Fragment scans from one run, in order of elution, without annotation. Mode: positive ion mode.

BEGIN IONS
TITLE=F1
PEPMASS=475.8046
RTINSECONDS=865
80.0545 32
89.0586 46
113.1339 56
117.0914 28
133.0873 78
149.0869 40
150.0658 28
150.0993 26
175.1009 40
177.1112 60
188.1080 35
209.1182 46
232.1283 37
235.1313 36
244.1023 26
254.1446 27
277.2111 33
304.1920 53
320.2122 28
338.9883 27
345.7396 27
359.2071 28
368.2704 27
400.2361 44
405.2245 27
407.1928 28
408.7400 74
409.2386 53
433.8027 31
459.2864 56
461.2867 28
465.5509 32
467.3010 100
473.1801 30
473.3259 93
474.2810 47
END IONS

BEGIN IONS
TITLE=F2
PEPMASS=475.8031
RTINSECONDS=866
89.0616 43
102.0626 46
121.0709 54
122.0679 31
131.0698 34
133.0863 40
165.0840 30
175.9596 43
178.1177 33
186.8947 36
200.9509 45
210.1154 30
228.9176 42
237.9729 28
248.1313 49
277.1587 48
278.2227 42
281.1106 30
287.1665 49
289.1701 30
295.6943 45
405.2630 42
407.1827 30
411.2329 81
415.2652 72
435.2173 37
459.2776 39
460.2779 42
464.8204 30
465.3130 30
467.2893 100
475.8087 81
END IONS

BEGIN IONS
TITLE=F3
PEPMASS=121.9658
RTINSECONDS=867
121.9657 100
122.0945 5
END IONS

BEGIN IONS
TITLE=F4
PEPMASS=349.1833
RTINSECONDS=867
152.9738 6
282.9776 4
347.1675 19
349.1850 100
END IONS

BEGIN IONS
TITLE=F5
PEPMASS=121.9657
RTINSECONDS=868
121.9659 100
122.0962 4
END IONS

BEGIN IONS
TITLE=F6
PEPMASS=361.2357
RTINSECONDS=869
90.9774 18
158.9625 10
226.9521 29
322.1235 6
361.2381 100
END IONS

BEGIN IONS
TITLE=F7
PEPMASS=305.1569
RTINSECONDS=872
113.0656 5
212.2385 2
303.1441 12
305.1540 100
END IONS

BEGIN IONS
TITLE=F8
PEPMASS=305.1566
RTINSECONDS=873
91.0527 4
212.2477 19
303.1415 25
305.1571 100
END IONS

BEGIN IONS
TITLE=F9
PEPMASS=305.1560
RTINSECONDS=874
212.2420 5
245.1342 4
259.1140 6
303.1383 6
305.1558 100
END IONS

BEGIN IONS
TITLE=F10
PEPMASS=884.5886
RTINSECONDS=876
87.0514 3
89.0557 6
90.9770 3
121.0635 3
131.0704 4
133.0684 2
133.0870 3
149.0963 5
159.1140 4
162.9428 3
177.1323 3
194.1213 3
200.9533 5
209.1158 2
210.1196 5
226.9518 3
233.1897 12
234.1828 2
234.1987 3
277.2128 16
278.2218 4
281.0237 3
336.9312 3
371.2132 2
397.1700 3
441.2781 2
455.7157 5
472.8870 3
551.3167 4
635.9290 3
697.8626 3
750.8099 3
801.4889 3
867.5525 5
867.5793 7
884.5950 100
END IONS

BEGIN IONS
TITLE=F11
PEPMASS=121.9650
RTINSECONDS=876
121.9650 100
122.0602 6
122.0977 15
END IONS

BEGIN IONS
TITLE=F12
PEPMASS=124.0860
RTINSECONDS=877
83.0577 21
124.0868 100
END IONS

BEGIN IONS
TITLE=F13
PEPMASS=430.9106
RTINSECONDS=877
89.0576 13
90.9760 17
121.0636 10
158.9648 31
226.9509 100
265.1537 5
294.9296 5
316.1835 21
323.7226 7
361.2430 8
362.9171 11
363.2687 11
364.7217 9
395.2200 6
404.2307 12
415.2549 70
416.2511 8
419.2171 9
429.2300 12
429.3028 7
END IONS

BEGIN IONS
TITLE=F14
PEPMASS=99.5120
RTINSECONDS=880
74.9365 9
78.9990 14
87.0032 15
88.0040 36
89.0009 41
97.0092 100
98.0050 50
END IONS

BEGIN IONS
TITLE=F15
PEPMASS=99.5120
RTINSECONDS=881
74.9387 6
78.9987 12
80.9253 5
88.0044 23
97.0095 100
98.0055 5
END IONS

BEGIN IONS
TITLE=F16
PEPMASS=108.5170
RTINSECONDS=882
86.0067 28
87.0028 100
96.0102 40
97.9473 13
104.0151 9
105.0285 26
END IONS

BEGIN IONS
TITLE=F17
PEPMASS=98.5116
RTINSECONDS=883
82.9966 6
87.0048 63
90.9456 17
96.0090 100
96.0368 8
97.0095 8
END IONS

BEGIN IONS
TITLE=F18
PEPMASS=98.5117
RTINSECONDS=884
79.9974 10
86.0089 17
87.0045 93
90.9473 8
94.0265 9
95.0109 15
96.0087 100
97.0109 21
END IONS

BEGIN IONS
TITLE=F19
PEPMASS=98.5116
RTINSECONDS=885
86.0052 10
86.9581 5
87.0032 100
90.0074 14
90.9503 12
95.0109 18
96.0095 68
97.0044 13
END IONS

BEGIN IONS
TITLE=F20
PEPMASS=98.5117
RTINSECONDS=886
77.9961 6
86.0062 8
87.0045 100
89.9187 9
90.9444 5
95.0109 11
96.0065 33
96.0826 5
END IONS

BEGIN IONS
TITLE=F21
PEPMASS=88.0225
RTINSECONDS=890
77.9958 41
86.0043 100
END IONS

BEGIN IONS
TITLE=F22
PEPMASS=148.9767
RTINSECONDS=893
88.9624 21
107.0579 10
108.9577 11
113.9627 10
116.9708 11
121.9662 7
122.9697 31
123.9656 11
124.9820 8
127.9537 8
128.9337 7
129.9677 13
130.9644 36
131.9769 15
133.8529 7
134.0302 8
141.9530 7
145.9648 18
148.9768 100
END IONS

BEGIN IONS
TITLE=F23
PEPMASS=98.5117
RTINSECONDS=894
77.0079 4
77.9957 7
82.9968 4
86.0047 8
87.0040 89
87.0796 4
90.9478 11
95.0111 12
96.0086 100
96.1106 2
97.0052 7
END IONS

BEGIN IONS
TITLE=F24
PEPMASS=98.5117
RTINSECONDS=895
77.9991 7
86.0058 8
87.0039 100
88.9518 3
90.0071 4
90.9474 7
95.0121 7
95.0304 4
95.8573 2
95.9392 4
96.0094 54
96.1329 2
END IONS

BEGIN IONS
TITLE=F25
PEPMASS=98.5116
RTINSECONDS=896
78.0019 6
86.0056 15
87.0035 73
88.0032 3
88.9497 7
95.0117 4
96.0089 100
96.0911 2
97.0048 4
END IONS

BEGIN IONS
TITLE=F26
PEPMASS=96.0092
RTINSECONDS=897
77.9990 9
81.9364 2
86.0064 11
86.1095 2
86.9141 2
87.0039 100
88.0109 2
88.9536 2
89.9387 5
89.9628 3
90.9306 2
90.9460 12
93.0192 3
96.0095 38
END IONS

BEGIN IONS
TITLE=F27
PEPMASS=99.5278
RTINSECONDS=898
81.9367 6
87.0033 100
87.0303 9
88.0054 17
90.9462 16
96.0119 25
98.0063 8
END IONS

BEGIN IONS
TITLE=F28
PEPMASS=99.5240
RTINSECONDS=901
74.9397 2
75.9264 2
77.9980 9
79.9407 2
86.0085 6
87.0046 100
87.9423 3
88.0052 19
89.9406 4
90.9482 16
90.9788 3
91.0001 2
92.9471 2
96.0099 58
96.9602 2
97.0090 17
97.9331 2
END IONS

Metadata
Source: Citrus sinensis
MS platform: maXis 4G
This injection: extract: ethanol (100%); material: leaf
Project: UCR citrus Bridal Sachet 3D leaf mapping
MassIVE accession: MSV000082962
